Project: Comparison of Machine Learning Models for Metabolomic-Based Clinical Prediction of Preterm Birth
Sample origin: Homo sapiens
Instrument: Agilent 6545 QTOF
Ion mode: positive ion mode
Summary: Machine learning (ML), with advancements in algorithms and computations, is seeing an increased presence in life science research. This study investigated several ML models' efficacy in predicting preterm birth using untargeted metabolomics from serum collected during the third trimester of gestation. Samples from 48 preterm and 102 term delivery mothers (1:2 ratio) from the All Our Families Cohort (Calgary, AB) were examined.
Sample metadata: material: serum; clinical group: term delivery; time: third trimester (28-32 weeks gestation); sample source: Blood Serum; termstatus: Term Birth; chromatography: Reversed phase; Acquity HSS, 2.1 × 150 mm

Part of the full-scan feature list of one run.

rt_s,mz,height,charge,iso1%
192,100.112,9.1e2,-,-
192,176.128,8.3e2,-,-
193,185.128,3.0e3,-,-
193,379.183,6.8e2,-,-
193,208.095,2.8e3,-,-
193,90.507,8.4e2,-,-
194,380.253,8.5e2,-,-
194,101.949,6.8e2,-,-
194,143.071,2.4e3,-,-
194,334.173,6.4e2,-,-
195,165.053,1.3e3,-,-
195,168.101,6.6e2,-,-
195,266.100,5.6e2,-,-
195,115.076,5.3e2,-,-
195,159.065,5.1e2,-,-
195,268.116,3.8e3,1,12
195,214.144,1.9e3,-,-
195,153.052,9.4e2,-,-
195,196.095,8.6e2,-,-
195,269.149,8.6e2,-,-
195,113.060,5.9e2,-,-
195,105.526,5.5e2,-,-
196,237.084,1.3e3,-,-
196,140.107,3.5e3,1,13
196,257.099,3.5e3,1,11
196,165.112,2.1e3,-,-
196,276.144,1.8e3,-,-
196,221.091,8.9e2,-,-
196,249.064,7.5e2,-,-
196,182.139,6.5e2,-,-
196,175.034,1.5e3,-,-
196,220.146,1.4e3,-,-
196,335.157,1.3e3,-,-
196,472.682,9.6e2,2,36
196,944.356,8.5e2,1,41
196,222.146,7.2e2,-,-
196,113.542,7.0e2,-,-
197,303.141,1.9e3,-,-
197,966.338,9.5e2,1,43
197,164.069,7.7e2,-,-
197,231.053,7.3e2,-,-
197,102.033,5.8e2,-,-
197,306.150,3.2e3,1,12
197,283.165,2.1e3,-,-
197,491.656,1.9e3,2,51
197,244.129,1.0e3,-,-
197,309.180,1.1e3,-,-
197,109.101,6.5e2,-,-
198,185.115,1.8e3,-,-
198,189.075,1.3e3,-,-
198,250.105,1.8e3,-,-
198,81.521,1.0e3,-,-
198,243.120,8.8e2,-,-
199,191.093,2.7e3,-,-
199,209.079,3.3e3,-,-
199,194.079,1.2e3,-,-
199,152.107,8.3e2,-,-
199,222.112,9.5e2,-,-
200,225.073,2.7e3,-,-
200,192.099,6.2e2,-,-
200,197.128,5.3e2,-,-
200,199.058,3.1e3,-,-
200,287.109,1.3e3,-,-
200,273.130,7.9e2,-,-
200,255.084,5.4e2,-,-
201,351.151,1.4e3,-,-
201,180.101,6.5e2,-,-
201,195.074,9.3e2,-,-
201,115.075,8.8e2,-,-
201,210.082,5.3e2,-,-
201,182.078,2.1e3,-,-
201,167.997,2.1e3,-,-
201,293.090,1.5e3,-,-
201,57.069,1.4e3,-,-
201,357.089,1.0e3,-,-
201,329.090,8.8e2,-,-
201,129.039,7.9e2,-,-
201,201.044,7.1e2,-,-
201,124.991,6.9e2,-,-
201,139.073,6.2e2,-,-
201,378.199,6.1e2,-,-
201,254.108,6.0e2,-,-
201,263.020,5.7e2,-,-
202,363.132,3.7e3,1,14
202,173.065,2.0e3,-,-
202,277.116,1.3e3,-,-
202,111.081,1.2e3,-,-
202,525.221,1.1e3,-,-
202,164.060,9.5e2,-,-
202,183.101,9.1e2,-,-
202,105.016,8.3e2,-,-
202,89.531,7.5e2,-,-
202,223.094,6.2e2,-,-
202,145.035,5.8e2,-,-
202,385.114,5.8e2,-,-
202,345.121,5.8e2,-,-
202,264.038,5.2e2,-,-
202,145.086,3.1e3,1,13
202,109.064,1.8e3,-,-
202,228.124,1.4e3,-,-
202,391.130,1.3e3,-,-
202,103.529,1.1e3,-,-
202,110.012,1.0e3,-,-
202,242.070,9.5e2,-,-
202,124.007,9.1e2,-,-
202,98.976,8.9e2,-,-
202,349.139,7.9e2,-,-
202,263.114,7.1e2,-,-
202,138.043,6.3e2,-,-
202,219.018,5.8e2,-,-
202,121.539,5.3e2,-,-
202,167.068,1.6e3,-,-
202,124.042,9.2e2,-,-
202,269.030,5.9e2,-,-
202,120.531,5.3e2,-,-
203,260.149,3.6e3,-,-
203,432.209,3.0e3,1,19
203,334.173,1.5e3,-,-
203,408.160,5.9e2,-,-
203,418.194,5.3e2,-,-
203,485.357,3.7e3,1,24
203,367.183,3.4e3,1,14
203,202.108,2.0e3,-,-
203,171.100,1.4e3,-,-
203,170.081,1.0e3,-,-
203,163.034,7.9e2,-,-
203,175.097,6.8e2,-,-
203,211.144,3.1e3,1,12
203,184.097,2.6e3,-,-
203,425.188,2.1e3,1,21
203,202.047,1.1e3,-,-
203,437.311,7.4e2,-,-
203,521.333,5.8e2,-,-
204,395.177,2.4e3,1,17
204,316.163,6.5e2,-,-
204,350.206,5.4e2,-,-
204,683.408,5.4e2,-,-
204,223.108,2.5e3,-,-
204,299.160,1.5e3,1,17
204,255.120,1.4e3,-,-
204,265.115,8.1e2,-,-
204,120.081,7.8e2,-,-
204,437.226,5.3e2,-,-
204,225.122,3.2e3,-,-
204,178.084,3.0e3,1,11
204,267.170,9.6e2,-,-
204,156.102,8.1e2,-,-
204,289.152,5.3e2,-,-
204,180.064,5.2e2,-,-
204,358.182,5.1e2,-,-
205,139.052,8.6e2,-,-
205,256.175,8.6e2,-,-
205,102.092,7.8e2,-,-
205,239.148,2.4e3,-,-
205,223.144,1.9e3,-,-
205,373.191,1.1e3,-,-
205,89.060,8.0e2,-,-
205,294.133,7.9e2,-,-
206,73.065,1.3e3,-,-
206,294.146,8.2e2,-,-
206,548.379,7.1e2,-,-
206,126.091,6.9e2,-,-
206,129.054,5.1e2,-,-
206,166.085,3.6e3,-,-
206,219.054,1.7e3,-,-
206,144.102,1.4e3,-,-
206,104.518,1.2e3,-,-
206,130.028,1.1e3,-,-
206,307.162,1.0e3,-,-
206,87.028,9.4e2,-,-
206,307.112,7.8e2,-,-
206,107.542,6.9e2,-,-
206,151.052,6.5e2,-,-
206,205.045,1.8e3,-,-
206,259.049,1.3e3,-,-
206,569.291,1.1e3,1,33
206,133.051,9.5e2,-,-
206,208.028,9.0e2,-,-
206,117.091,5.9e2,-,-
206,139.084,5.5e2,-,-
206,148.028,5.4e2,-,-
206,117.102,3.1e3,-,-
206,151.036,6.7e2,-,-
207,346.173,7.8e2,-,-
207,241.155,1.5e3,-,-
207,693.366,1.0e3,1,34
207,299.110,8.7e2,-,-
207,152.082,7.2e2,-,-
207,371.090,5.3e2,-,-
207,478.251,3.9e3,-,-
207,441.331,3.2e3,1,25
207,267.133,1.4e3,-,-
207,543.293,1.0e3,-,-
207,420.210,6.8e2,-,-
207,276.118,6.5e2,-,-
207,520.261,5.1e2,-,-
208,409.188,2.5e3,1,22
208,249.061,1.9e3,-,-
208,379.183,1.8e3,1,17
208,239.142,1.0e3,-,-
